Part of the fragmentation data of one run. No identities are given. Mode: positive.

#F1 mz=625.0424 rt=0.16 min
mz & intensity \\
393.9701 & 2 \\
455.9879 & 2 \\
475.9931 & 2 \\
477.9902 & 4 \\
540.0062 & 11 \\
558.0162 & 3 \\
622.0285 & 100 \\
623.0314 & 19 \\

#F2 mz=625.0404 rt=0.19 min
mz & intensity \\
393.9718 & 3 \\
413.9773 & 2 \\
455.9880 & 3 \\
475.9932 & 3 \\
477.9890 & 5 \\
540.0063 & 12 \\
558.0173 & 5 \\
622.0289 & 100 \\
623.0317 & 20 \\

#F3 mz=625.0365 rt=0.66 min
mz & intensity \\
393.9700 & 3 \\
475.9942 & 3 \\
477.9898 & 5 \\
540.0058 & 12 \\
558.0162 & 4 \\
622.0287 & 100 \\
623.0311 & 19 \\

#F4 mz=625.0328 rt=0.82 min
mz & intensity \\
393.9708 & 3 \\
455.9884 & 2 \\
475.9967 & 3 \\
477.9890 & 5 \\
540.0066 & 13 \\
558.0176 & 4 \\
622.0284 & 100 \\
623.0316 & 19 \\

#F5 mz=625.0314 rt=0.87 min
mz & intensity \\
393.9701 & 3 \\
455.9880 & 2 \\
475.9931 & 2 \\
477.9903 & 5 \\
540.0060 & 12 \\
558.0185 & 3 \\
622.0287 & 100 \\
623.0320 & 19 \\

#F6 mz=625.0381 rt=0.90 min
mz & intensity \\
393.9707 & 2 \\
455.9886 & 2 \\
475.9931 & 3 \\
477.9895 & 5 \\
540.0075 & 12 \\
541.0086 & 2 \\
558.0164 & 4 \\
622.0287 & 100 \\
623.0315 & 17 \\

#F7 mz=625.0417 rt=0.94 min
mz & intensity \\
393.9703 & 2 \\
455.9879 & 3 \\
475.9954 & 2 \\
477.9892 & 5 \\
540.0059 & 13 \\
558.0161 & 4 \\
622.0286 & 100 \\
623.0322 & 19 \\

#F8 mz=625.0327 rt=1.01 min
mz & intensity \\
393.9710 & 2 \\
455.9866 & 2 \\
475.9935 & 3 \\
477.9899 & 5 \\
540.0060 & 11 \\
558.0172 & 4 \\
622.0284 & 100 \\
623.0317 & 20 \\

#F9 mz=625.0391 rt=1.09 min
mz & intensity \\
455.9861 & 2 \\
475.9969 & 3 \\
477.9906 & 4 \\
540.0070 & 12 \\
558.0164 & 4 \\
622.0290 & 100 \\
623.0323 & 18 \\

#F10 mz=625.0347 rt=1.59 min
mz & intensity \\
393.9708 & 3 \\
455.9866 & 2 \\
475.9942 & 3 \\
477.9877 & 5 \\
540.0064 & 12 \\
558.0166 & 4 \\
622.0289 & 100 \\
623.0324 & 19 \\

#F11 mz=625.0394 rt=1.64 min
mz & intensity \\
393.9711 & 2 \\
455.9879 & 2 \\
475.9937 & 2 \\
477.9897 & 5 \\
540.0066 & 12 \\
558.0150 & 4 \\
622.0285 & 100 \\
623.0327 & 20 \\

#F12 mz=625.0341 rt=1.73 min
mz & intensity \\
393.9703 & 2 \\
455.9883 & 2 \\
475.9927 & 2 \\
477.9903 & 5 \\
540.0071 & 12 \\
558.0164 & 4 \\
622.0291 & 100 \\
623.0320 & 19 \\

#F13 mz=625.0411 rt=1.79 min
mz & intensity \\
393.9712 & 2 \\
455.9874 & 3 \\
475.9936 & 2 \\
477.9898 & 5 \\
540.0060 & 12 \\
558.0182 & 4 \\
622.0286 & 100 \\
623.0317 & 18 \\

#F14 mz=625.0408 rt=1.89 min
mz & intensity \\
393.9706 & 3 \\
413.9774 & 2 \\
455.9874 & 2 \\
475.9948 & 3 \\
477.9896 & 5 \\
540.0061 & 13 \\
558.0178 & 4 \\
622.0288 & 100 \\
623.0321 & 18 \\

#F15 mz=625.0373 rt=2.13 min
mz & intensity \\
393.9716 & 3 \\
455.9876 & 2 \\
475.9932 & 3 \\
477.9888 & 5 \\
540.0065 & 12 \\
558.0168 & 3 \\
622.0292 & 100 \\
623.0323 & 19 \\

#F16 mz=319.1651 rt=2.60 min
mz & intensity \\
119.0620 & 9 \\
183.0885 & 4 \\
219.1140 & 66 \\
220.1171 & 16 \\
266.0322 & 6 \\
319.1661 & 100 \\

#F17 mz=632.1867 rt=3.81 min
mz & intensity \\
534.1510 & 6 \\
534.2211 & 100 \\
535.2209 & 36 \\
536.2192 & 15 \\
536.2665 & 6 \\
537.2801 & 5 \\
552.2274 & 22 \\
553.2278 & 6 \\

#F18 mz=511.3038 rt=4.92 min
mz & intensity \\
367.1854 & 5 \\
468.2750 & 5 \\
511.3033 & 100 \\

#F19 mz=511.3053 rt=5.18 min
mz & intensity \\
159.1163 & 7 \\
161.1304 & 8 \\
163.1476 & 11 \\
173.1303 & 8 \\
185.1325 & 5 \\
203.1453 & 8 \\
257.1482 & 6 \\
391.3027 & 4 \\
409.3140 & 5 \\
437.3077 & 9 \\
455.3140 & 7 \\
509.2858 & 10 \\
511.3032 & 100 \\

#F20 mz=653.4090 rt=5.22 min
mz & intensity \\
519.3061 & 3 \\
587.3199 & 3 \\
653.4089 & 100 \\

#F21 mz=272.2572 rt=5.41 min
mz & intensity \\
86.0620 & 5 \\
100.0753 & 13 \\
254.2464 & 100 \\
255.2492 & 21 \\
272.2567 & 20 \\

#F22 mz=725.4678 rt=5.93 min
mz & intensity \\
725.4679 & 100 \\

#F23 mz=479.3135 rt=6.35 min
mz & intensity \\
423.1777 & 4 \\
479.3123 & 100 \\

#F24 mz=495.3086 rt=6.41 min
mz & intensity \\
184.0726 & 34 \\
246.9272 & 3 \\
493.2934 & 11 \\
495.3076 & 100 \\

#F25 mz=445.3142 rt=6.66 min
mz & intensity \\
95.0854 & 3 \\
119.0839 & 7 \\
133.1000 & 4 \\
135.1190 & 5 \\
159.1176 & 10 \\
173.1336 & 4 \\
175.1521 & 4 \\
189.1636 & 5 \\
193.1622 & 3 \\
201.1655 & 4 \\
213.1651 & 3 \\
217.1599 & 4 \\
367.3017 & 5 \\
425.3346 & 4 \\
445.3148 & 100 \\

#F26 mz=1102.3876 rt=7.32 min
mz & intensity \\
481.3634 & 32 \\
482.3733 & 15 \\
483.3725 & 4 \\
644.0110 & 100 \\
645.0156 & 14 \\

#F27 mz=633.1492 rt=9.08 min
mz & intensity \\
357.0650 & 5 \\
633.1483 & 100 \\

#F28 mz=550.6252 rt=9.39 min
mz & intensity \\
282.2789 & 5 \\
550.6281 & 100 \\

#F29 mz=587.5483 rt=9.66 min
mz & intensity \\
184.8877 & 1 \\
587.5500 & 100 \\

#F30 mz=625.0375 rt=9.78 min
mz & intensity \\
393.9712 & 3 \\
455.9880 & 2 \\
475.9924 & 2 \\
477.9900 & 5 \\
540.0062 & 12 \\
541.0084 & 2 \\
558.0171 & 4 \\
622.0292 & 100 \\
623.0322 & 19 \\

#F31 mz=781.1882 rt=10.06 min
mz & intensity \\
223.0652 & 6 \\
225.0608 & 4 \\
281.0522 & 5 \\
299.0588 & 5 \\
300.0663 & 7 \\
301.0644 & 5 \\
355.0700 & 16 \\
356.0698 & 5 \\
357.0675 & 10 \\
358.0683 & 4 \\
359.0236 & 4 \\
360.0318 & 5 \\
361.0242 & 3 \\
781.1866 & 100 \\

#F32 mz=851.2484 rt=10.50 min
mz & intensity \\
223.0643 & 25 \\
267.0000 & 9 \\
281.0502 & 13 \\
282.0481 & 6 \\
285.0085 & 10 \\
297.0830 & 9 \\
299.0605 & 26 \\
341.0170 & 11 \\
342.0174 & 7 \\
355.0695 & 100 \\
356.0699 & 30 \\
357.0684 & 19 \\
359.0287 & 25 \\
360.0277 & 6 \\
361.0284 & 8 \\
371.1046 & 26 \\
372.0998 & 14 \\
373.0956 & 14 \\
429.0877 & 14 \\
430.0910 & 7 \\
431.0867 & 8 \\
445.1174 & 10 \\

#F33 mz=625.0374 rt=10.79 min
mz & intensity \\
393.9704 & 2 \\
455.9891 & 2 \\
475.9930 & 2 \\
477.9903 & 4 \\
540.0063 & 11 \\
558.0176 & 4 \\
622.0289 & 100 \\
623.0317 & 19 \\

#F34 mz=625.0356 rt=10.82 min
mz & intensity \\
393.9697 & 3 \\
475.9926 & 2 \\
477.9889 & 4 \\
540.0066 & 11 \\
558.0176 & 4 \\
622.0283 & 100 \\
623.0316 & 19 \\

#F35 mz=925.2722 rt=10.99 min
mz & intensity \\
149.0457 & 6 \\
223.0647 & 18 \\
281.0510 & 16 \\
285.0094 & 10 \\
299.0626 & 27 \\
300.0598 & 7 \\
341.0168 & 18 \\
355.0694 & 100 \\
356.0724 & 36 \\
357.0682 & 22 \\
358.0686 & 9 \\
359.0291 & 30 \\
360.0331 & 6 \\
371.1003 & 30 \\
372.1010 & 16 \\
373.0958 & 8 \\
415.0348 & 7 \\
429.0927 & 31 \\
430.0891 & 15 \\
431.0878 & 8 \\
432.0895 & 6 \\
445.1243 & 24 \\

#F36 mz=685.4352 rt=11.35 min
mz & intensity \\
519.2495 & 3 \\
685.4336 & 100 \\

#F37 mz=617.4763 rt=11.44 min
mz & intensity \\
331.9568 & 7 \\
393.9703 & 8 \\
411.9904 & 5 \\
413.9852 & 6 \\
415.9786 & 8 \\
455.9927 & 13 \\
475.9962 & 9 \\
477.9847 & 19 \\
540.0075 & 29 \\
558.0222 & 10 \\
559.4579 & 9 \\
559.5182 & 100 \\
560.5212 & 42 \\
561.5198 & 13 \\
615.5839 & 10 \\

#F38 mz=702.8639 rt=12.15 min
mz & intensity \\
90.9780 & 6 \\
158.9644 & 21 \\
226.9510 & 100 \\
227.9538 & 4 \\
294.9366 & 4 \\
362.9245 & 16 \\
430.9110 & 4 \\

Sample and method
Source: Mus musculus
Instrument: maXis
Sample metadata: extract: 50% methanol; latitude and longitude as deposited: 34.15 N, 118.14 W; time: post-injection day 9; material: fecal pellet; treatment: DREADD stimulation; method: C18 UHPLC maXis positive; genotype: ChAT-Cre
Title: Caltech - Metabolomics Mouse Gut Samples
